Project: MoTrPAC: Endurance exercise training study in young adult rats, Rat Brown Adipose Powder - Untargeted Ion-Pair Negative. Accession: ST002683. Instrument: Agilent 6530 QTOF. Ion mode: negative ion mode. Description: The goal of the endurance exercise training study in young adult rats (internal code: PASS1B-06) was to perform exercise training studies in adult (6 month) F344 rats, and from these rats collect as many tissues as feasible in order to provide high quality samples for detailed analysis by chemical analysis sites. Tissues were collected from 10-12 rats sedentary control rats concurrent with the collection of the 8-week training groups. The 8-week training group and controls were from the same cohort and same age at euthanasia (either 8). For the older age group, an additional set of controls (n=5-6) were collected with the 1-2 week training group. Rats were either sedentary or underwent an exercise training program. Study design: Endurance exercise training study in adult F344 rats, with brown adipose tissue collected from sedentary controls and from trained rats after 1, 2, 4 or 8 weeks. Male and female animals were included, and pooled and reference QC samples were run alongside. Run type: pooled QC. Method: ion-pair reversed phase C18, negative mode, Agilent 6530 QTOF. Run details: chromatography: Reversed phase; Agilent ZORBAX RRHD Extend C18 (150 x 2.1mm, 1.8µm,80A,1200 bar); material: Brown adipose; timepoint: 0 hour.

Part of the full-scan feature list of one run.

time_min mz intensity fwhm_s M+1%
1.28 375.155 2.5e3 5 -
1.28 998.245 2.2e3 4 -
1.28 330.143 2.0e3 8 -
1.30 755.136 8.0e3 4 -
1.30 304.072 7.8e3 6 14
1.30 762.209 5.9e3 4 -
1.30 432.131 4.8e3 6 -
1.30 101.026 4.2e3 14 -
1.30 113.026 4.1e3 6 -
1.30 71.015 4.0e3 7 -
1.30 380.092 3.9e3 3 -
1.30 364.096 3.8e3 7 -
1.30 119.036 3.3e3 18 -
1.30 122.065 2.7e3 7 -
1.30 161.046 2.7e3 19 -
1.30 307.115 2.3e3 7 -
1.30 276.989 2.1e3 3 -
1.30 622.188 2.0e3 4 -
1.31 636.177 7.6e3 4 -
1.31 131.084 5.5e3 6 -
1.31 466.124 5.0e3 7 26
1.31 277.061 3.0e3 5 -
1.31 397.117 2.7e3 5 -
1.31 242.961 2.1e3 5 -
1.33 628.175 2.6e3 6 32
1.35 294.120 3.9e3 7 -
1.36 114.057 8.7e3 5 -
1.36 665.213 3.3e3 5 -
1.38 341.109 4.9e3 8 -
1.38 223.083 3.7e3 4 -
1.38 401.131 2.3e3 4 -
1.41 168.044 8.3e3 5 -
1.41 323.079 7.9e3 5 -
1.41 464.097 6.4e3 4 -
1.41 299.138 5.4e3 4 21
1.41 214.182 5.3e3 8 -
1.41 112.989 4.8e3 11 -
1.41 243.063 4.2e3 6 -
1.41 129.020 3.9e3 10 -
1.41 627.098 3.8e3 7 -
